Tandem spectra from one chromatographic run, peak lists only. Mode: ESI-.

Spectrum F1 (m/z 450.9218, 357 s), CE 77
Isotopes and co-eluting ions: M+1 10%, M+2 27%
59.0139,100.0
156.9909,52.5

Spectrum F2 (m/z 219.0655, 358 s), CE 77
59.0139,5.3
121.0886,100.0

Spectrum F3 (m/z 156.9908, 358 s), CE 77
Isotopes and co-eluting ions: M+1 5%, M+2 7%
59.0139,100.0
61.0181,5.4

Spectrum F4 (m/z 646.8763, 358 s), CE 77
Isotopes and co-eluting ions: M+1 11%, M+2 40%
156.9909,100.0
254.9680,2.2

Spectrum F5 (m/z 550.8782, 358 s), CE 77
59.0139,100.0
156.9909,91.6
158.9888,18.3

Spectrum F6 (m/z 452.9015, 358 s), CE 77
59.0139,100.0
156.9909,40.9
158.9889,12.4

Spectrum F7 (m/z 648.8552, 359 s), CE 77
132.9821,2.0
156.9909,100.0
157.9944,2.2
158.9888,14.0
256.9384,2.5
294.9028,3.8

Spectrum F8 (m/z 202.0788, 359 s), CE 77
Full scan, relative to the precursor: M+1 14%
59.0139,100.0
79.9342,5.1
121.0886,15.4
165.0679,5.2
190.8654,4.2

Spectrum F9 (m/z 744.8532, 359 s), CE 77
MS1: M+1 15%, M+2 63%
156.9908,100.0
158.9893,4.7
252.8928,3.1
254.9685,3.2
294.9031,13.5
296.9010,8.5
350.8687,7.3
352.8677,5.3
392.8815,2.5
394.8773,3.6

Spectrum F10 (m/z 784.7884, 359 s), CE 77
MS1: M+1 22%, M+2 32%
156.9908,100.0
236.8611,13.8
238.8590,6.4
294.9031,78.0
294.9245,2.6
334.8388,5.2
336.8368,2.3
392.8796,40.9
392.9121,2.3
432.8152,2.1

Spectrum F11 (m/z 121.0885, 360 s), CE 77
121.0296,9.9
121.0886,100.0

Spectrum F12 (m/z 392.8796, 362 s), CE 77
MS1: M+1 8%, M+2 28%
59.0138,100.0
141.0170,2.5
156.9908,20.9
236.8609,3.4
238.8594,4.4

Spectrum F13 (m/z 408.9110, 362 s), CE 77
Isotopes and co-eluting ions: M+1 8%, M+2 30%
50.9466,3.1
58.0353,3.4
59.0139,100.0
98.0987,3.1
134.1485,3.1
156.9908,45.4
225.8676,3.2
236.8618,4.6
293.8766,3.3
391.8773,3.3

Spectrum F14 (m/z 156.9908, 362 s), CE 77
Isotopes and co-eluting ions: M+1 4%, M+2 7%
59.0138,100.0

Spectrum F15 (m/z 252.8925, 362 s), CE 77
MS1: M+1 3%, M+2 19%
59.0138,100.0

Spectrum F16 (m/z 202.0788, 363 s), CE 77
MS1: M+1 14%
51.0246,5.9
59.0139,100.0
61.9885,18.5
154.9193,5.3

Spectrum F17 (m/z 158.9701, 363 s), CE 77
59.0138,100.0
60.9931,2.4
61.0180,4.7
99.0089,2.4
114.9201,2.2

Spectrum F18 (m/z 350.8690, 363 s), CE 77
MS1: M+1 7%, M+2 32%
59.0138,100.0
156.9907,10.3

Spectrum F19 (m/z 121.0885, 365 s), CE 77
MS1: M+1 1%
76.0395,0.9
121.0885,100.0

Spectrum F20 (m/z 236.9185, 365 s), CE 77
59.0138,100.0
59.9853,13.4
61.9884,2.7
72.9697,17.2
87.0090,3.2
95.9858,4.1
99.0066,5.8
99.9259,3.1
116.9285,11.4
130.9387,7.4
194.9822,2.1

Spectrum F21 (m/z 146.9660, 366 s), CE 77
45.9934,3.3
61.9883,100.0

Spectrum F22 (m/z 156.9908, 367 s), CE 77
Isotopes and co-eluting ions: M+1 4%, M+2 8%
59.0138,100.0

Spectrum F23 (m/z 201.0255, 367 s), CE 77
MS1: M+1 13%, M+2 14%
59.0139,100.0
157.0357,7.4
159.0152,2.6
201.0256,13.0

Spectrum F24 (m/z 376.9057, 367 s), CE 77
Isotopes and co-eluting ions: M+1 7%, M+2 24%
59.0139,100.0
61.9884,3.1
99.0065,5.1
141.0170,41.9
156.9913,5.0
180.9523,2.8

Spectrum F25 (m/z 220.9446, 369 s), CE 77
56.9958,13.3
59.0139,100.0
59.9853,15.2
72.9699,3.3
99.0066,6.3
178.9847,4.6

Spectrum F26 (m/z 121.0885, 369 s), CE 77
40.0193,0.8
76.0396,0.7
93.0346,0.7
121.0886,100.0

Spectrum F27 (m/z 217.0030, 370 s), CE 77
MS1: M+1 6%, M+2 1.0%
59.0138,100.0
174.9923,22.4
217.0030,15.5

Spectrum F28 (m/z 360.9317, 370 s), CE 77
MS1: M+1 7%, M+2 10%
59.0138,100.0
99.0065,2.6
141.0170,73.6
156.9907,3.0
164.9783,3.8
262.9556,6.1

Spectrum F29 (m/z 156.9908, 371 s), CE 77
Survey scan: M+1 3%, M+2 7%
59.0138,100.0
112.9225,2.8

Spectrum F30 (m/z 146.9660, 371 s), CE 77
45.9934,3.0
61.9883,100.0

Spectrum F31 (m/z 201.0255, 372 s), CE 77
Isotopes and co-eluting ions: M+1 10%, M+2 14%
59.0139,100.0
157.0358,6.6
159.0149,2.3
201.0257,12.7

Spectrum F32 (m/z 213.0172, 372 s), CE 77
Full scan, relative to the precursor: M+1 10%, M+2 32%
107.1074,53.3
197.9917,100.0
213.0161,56.4

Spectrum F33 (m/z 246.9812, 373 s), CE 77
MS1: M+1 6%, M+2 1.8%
59.0138,100.0
123.0311,2.5
141.0170,45.0
164.9783,3.2

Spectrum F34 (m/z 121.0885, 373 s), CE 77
76.0397,1.1
93.0346,0.7
94.0298,0.7
108.0215,0.5
121.0885,100.0

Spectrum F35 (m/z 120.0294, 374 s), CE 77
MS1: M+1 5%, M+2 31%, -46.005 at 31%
42.9334,6.9
44.9105,5.4
57.0259,7.1
58.0290,14.5
61.9883,31.6
63.9707,5.7
75.0362,96.5
76.0395,100.0
76.9702,7.1
79.9575,13.6
120.0296,18.5

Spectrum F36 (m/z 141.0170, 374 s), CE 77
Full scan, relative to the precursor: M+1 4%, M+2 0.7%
59.0138,100.0

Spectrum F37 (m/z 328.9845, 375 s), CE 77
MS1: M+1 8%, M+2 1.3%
59.0138,100.0
141.0170,85.6
164.9782,4.9
182.9889,2.5
246.9813,33.0

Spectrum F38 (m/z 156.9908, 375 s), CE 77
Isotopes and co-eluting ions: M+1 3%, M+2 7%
59.0138,100.0
112.9225,3.5

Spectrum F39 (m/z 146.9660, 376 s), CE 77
45.9935,2.6
61.9884,100.0

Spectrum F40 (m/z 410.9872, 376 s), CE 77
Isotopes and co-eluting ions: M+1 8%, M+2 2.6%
59.0138,80.5
141.0170,84.0
164.9781,6.5
182.9884,2.7
246.8990,2.6
246.9812,100.0
328.9845,4.5

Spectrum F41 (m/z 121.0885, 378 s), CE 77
82.0742,0.6
88.9072,0.5
93.0345,0.7
94.0299,0.6
107.0490,0.6
110.0544,0.5
121.0885,100.0

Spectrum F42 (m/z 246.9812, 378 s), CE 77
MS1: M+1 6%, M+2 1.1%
59.0138,100.0
141.0170,41.4

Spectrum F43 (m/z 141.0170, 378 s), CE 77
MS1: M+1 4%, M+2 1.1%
59.0138,100.0

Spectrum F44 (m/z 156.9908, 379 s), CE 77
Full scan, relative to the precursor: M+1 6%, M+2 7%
59.0138,100.0
112.9225,5.9

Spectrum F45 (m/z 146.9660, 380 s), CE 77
45.9935,2.7
61.9883,100.0

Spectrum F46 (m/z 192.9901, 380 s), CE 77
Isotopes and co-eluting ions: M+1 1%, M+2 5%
45.9935,2.4
61.9883,100.0
63.9625,8.9
148.9400,5.7
174.9009,2.1

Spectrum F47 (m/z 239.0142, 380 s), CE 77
56.9777,3.9
59.0138,54.8
61.9885,8.6
63.9624,88.5
64.9704,15.8
108.0125,100.0
116.9726,4.4
118.8454,3.6
122.9651,3.6
141.0166,4.4
161.0461,4.3
179.0560,24.0
194.9646,11.9
230.9029,4.5

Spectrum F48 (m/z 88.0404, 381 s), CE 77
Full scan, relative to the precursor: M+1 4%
43.0189,0.6
88.0404,100.0

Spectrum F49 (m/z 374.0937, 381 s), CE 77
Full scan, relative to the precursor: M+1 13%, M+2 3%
61.9883,100.0

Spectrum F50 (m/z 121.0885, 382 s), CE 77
41.0033,0.6
51.9426,0.6
61.9883,0.6
76.0396,1.0
91.8744,0.6
94.0298,0.7
121.0886,100.0

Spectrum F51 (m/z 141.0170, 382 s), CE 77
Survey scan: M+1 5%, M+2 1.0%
59.0139,100.0

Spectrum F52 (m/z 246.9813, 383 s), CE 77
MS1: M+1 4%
59.0138,100.0
61.9884,2.1
78.9590,10.1
80.9633,4.8
141.0170,39.1
152.9962,3.9
155.0001,5.3
164.9785,2.4
173.0109,3.2

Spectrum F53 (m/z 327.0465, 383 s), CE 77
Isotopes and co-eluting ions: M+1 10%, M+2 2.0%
59.0139,2.0
61.9884,3.8
78.9590,100.0
96.9697,2.8
152.9958,58.3
171.0062,31.9
188.9397,3.6
245.0432,100.0

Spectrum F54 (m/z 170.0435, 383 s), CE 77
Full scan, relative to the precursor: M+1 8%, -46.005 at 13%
59.0140,7.1
88.0404,100.0

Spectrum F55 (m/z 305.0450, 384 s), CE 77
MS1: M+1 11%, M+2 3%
59.0138,100.0
74.0248,2.1
141.0170,53.9
160.0075,2.6
225.0518,4.0
253.0466,3.5

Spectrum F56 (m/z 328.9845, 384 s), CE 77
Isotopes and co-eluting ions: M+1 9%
59.0138,100.0
141.0170,74.3
164.9783,6.0
246.9812,29.9

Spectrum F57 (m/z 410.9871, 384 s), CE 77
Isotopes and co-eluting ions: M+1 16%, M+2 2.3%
59.0139,70.8
141.0170,74.9
164.9782,6.3
182.9889,2.2
246.9812,100.0

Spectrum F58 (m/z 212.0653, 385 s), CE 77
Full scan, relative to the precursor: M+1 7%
88.0404,100.0
130.0623,23.5

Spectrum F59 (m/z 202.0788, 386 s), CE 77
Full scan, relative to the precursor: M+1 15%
59.0138,15.7
61.9885,11.1
73.9513,3.4
80.0595,2.8
81.0799,2.9
121.0298,12.1
121.0886,100.0

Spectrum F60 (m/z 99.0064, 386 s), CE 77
59.0139,100.0
99.0063,2.8

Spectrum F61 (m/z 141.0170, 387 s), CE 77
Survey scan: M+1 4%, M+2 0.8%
59.0139,100.0

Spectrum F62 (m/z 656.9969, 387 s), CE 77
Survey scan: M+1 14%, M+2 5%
141.0170,64.5
164.9781,5.2
246.9813,100.0
270.9426,8.5
328.9845,80.0
352.9452,7.0
410.9872,5.7
434.9484,6.2
516.9520,4.3
598.9555,2.8

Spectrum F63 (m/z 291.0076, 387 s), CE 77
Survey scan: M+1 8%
59.0139,100.0
127.0014,83.9
141.0170,37.7

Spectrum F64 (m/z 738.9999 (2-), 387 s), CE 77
164.9781,2.4
246.9814,100.0
270.9426,4.1
328.9845,82.1
352.9450,11.0
410.9870,35.7
434.9484,5.9
516.9515,3.6
598.9550,7.2
680.9579,4.4

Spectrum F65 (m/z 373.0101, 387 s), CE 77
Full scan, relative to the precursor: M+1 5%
59.0139,82.1
127.0014,100.0
141.0171,75.1

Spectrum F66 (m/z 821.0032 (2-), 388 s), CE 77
246.9813,100.0
270.9424,2.3
328.9844,73.3
352.9450,8.2
410.9870,58.3
434.9484,5.8
492.9902,4.3
516.9514,2.0
598.9544,5.1
680.9576,5.6
762.9603,2.9

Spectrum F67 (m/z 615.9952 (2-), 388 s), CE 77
141.0170,89.5
188.9394,10.1
204.9706,10.5
246.9813,27.9
247.9847,9.1
270.9426,74.1
286.9733,6.3
328.9844,16.8
329.9881,11.0
352.9449,100.0
434.9482,75.7
516.9513,48.3
598.9548,40.5
680.9576,9.9

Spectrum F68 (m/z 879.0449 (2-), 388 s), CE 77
223.0201,65.7
305.0232,100.0
306.0263,2.2
387.0257,39.7
469.0290,5.3

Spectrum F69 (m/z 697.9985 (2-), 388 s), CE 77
204.9706,8.3
246.9813,31.5
247.9848,9.1
270.9425,47.5
286.9736,7.4
328.9843,20.8
329.9879,11.3
352.9449,100.0
434.9482,54.3
516.9514,41.3
598.9548,59.9
599.9584,7.6
680.9576,32.3
762.9616,7.4

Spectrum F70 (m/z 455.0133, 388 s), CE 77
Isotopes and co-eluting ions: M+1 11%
59.0139,84.9
127.0014,93.0
141.0170,100.0
209.0044,4.4
223.0203,3.0

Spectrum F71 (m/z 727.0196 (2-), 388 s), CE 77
200.0545,5.3
223.0207,6.9
246.9813,100.0
305.0233,6.0
328.9845,73.1
329.9882,5.1
352.9444,11.5
410.9870,66.4
411.9918,5.2
492.9904,19.4
574.9941,13.7
598.9561,7.1
657.0000,6.0
680.9608,5.3

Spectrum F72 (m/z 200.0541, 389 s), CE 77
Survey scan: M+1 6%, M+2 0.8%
72.0091,26.6
74.0248,12.0
118.0510,100.0

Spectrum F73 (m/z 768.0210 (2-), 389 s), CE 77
200.0541,16.7
246.9813,100.0
270.9429,20.1
276.0074,18.1
328.9838,65.0
352.9455,40.7
358.0091,18.3
400.8666,19.2
410.9875,34.4
434.9510,23.9
506.8316,37.1
1001.2417,17.9
1260.6873,17.2
1300.6201,20.3

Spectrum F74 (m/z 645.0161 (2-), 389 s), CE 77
141.0169,100.0
200.0538,37.5
246.9818,67.5
270.9434,63.2
352.9458,72.8
410.9898,38.3
434.9491,58.3
506.8313,33.5
516.9512,49.0
598.9545,47.7
759.3432,22.4
773.7964,23.2
908.3884,22.1
1186.6176,24.9

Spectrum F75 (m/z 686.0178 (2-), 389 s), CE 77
200.0545,32.4
225.7771,23.4
246.9818,100.0
270.9421,27.6
276.0080,48.5
328.9845,99.7
336.8875,26.2
352.9447,95.5
358.0121,42.4
434.9499,47.4
506.8340,41.2
516.9536,24.3
598.9532,46.2
1124.4191,22.7

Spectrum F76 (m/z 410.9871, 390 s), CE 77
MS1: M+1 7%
59.0139,70.0
141.0170,72.4
164.9781,6.0
182.9887,2.3
246.9813,100.0

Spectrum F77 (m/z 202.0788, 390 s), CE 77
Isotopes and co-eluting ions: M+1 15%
59.0139,3.5
61.9884,100.0
72.0092,3.0
118.0510,11.1
121.0885,5.3

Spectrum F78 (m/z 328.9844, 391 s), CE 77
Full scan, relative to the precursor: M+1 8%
59.0138,100.0
141.0170,79.2
164.9780,5.4
182.9885,2.7
246.9812,33.5

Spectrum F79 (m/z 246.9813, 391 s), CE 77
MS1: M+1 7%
59.0138,100.0
141.0170,46.6
164.9777,2.2

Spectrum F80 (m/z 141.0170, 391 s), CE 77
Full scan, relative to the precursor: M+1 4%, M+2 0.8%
59.0139,100.0

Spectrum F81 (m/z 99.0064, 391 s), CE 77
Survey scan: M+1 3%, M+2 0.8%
59.0139,100.0

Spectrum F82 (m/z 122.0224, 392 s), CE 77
40.0193,100.0
54.0602,8.3
94.0299,13.2
96.0509,7.5
122.0251,28.6

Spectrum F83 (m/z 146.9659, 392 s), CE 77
45.9935,3.1
61.9884,100.0

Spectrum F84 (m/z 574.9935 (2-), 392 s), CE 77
141.0171,48.2
164.9784,4.4
246.9812,100.0
328.9844,55.7
410.9869,2.5

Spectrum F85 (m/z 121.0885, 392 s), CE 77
40.0193,1.7
54.9238,0.6
76.0395,0.9
82.0593,0.6
121.0886,100.0

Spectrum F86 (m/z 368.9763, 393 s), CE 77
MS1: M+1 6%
59.0139,78.8
59.9854,2.4
99.0064,7.3
141.0171,16.4
188.9394,5.0
204.9707,100.0
246.9815,8.3
286.9737,8.2

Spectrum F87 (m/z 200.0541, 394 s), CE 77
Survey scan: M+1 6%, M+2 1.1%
59.0138,6.3
72.0091,30.0
74.0248,12.9
118.0510,100.0

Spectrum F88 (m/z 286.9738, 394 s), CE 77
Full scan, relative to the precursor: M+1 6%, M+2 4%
59.0138,100.0
79.9575,3.3
99.0063,11.6
141.0172,4.7
166.0185,7.0
167.0218,2.4
188.9391,2.7
204.9707,44.5

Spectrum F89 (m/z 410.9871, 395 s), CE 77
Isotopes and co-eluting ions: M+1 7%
59.0138,69.6
141.0170,70.8
164.9784,4.6
246.9812,100.0

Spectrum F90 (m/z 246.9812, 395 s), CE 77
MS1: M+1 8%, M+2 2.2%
59.0139,100.0
141.0170,43.4
164.9781,3.2

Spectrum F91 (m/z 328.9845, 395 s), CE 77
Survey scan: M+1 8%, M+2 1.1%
59.0139,100.0
141.0170,77.5
164.9780,6.3
182.9888,3.2
246.9813,34.7

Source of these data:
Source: Mus musculus
MS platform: Thermo orbitrap exploris 240
Study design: Differentiated mouse brown adipocytes, control (empty vector) and MBC knockout, were traced with 13C-labelled branched-chain amino acids (Leu, Ile, Val) to follow carbon flux. Cells were collected at 2, 6 and 24 h after switching to the tracer medium, with unlabeled control cells.
Treatment: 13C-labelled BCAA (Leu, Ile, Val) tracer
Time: 2 h
Material: differentiated brown adipocytes
Genotype: MBC knockout
Run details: Cell
Dataset: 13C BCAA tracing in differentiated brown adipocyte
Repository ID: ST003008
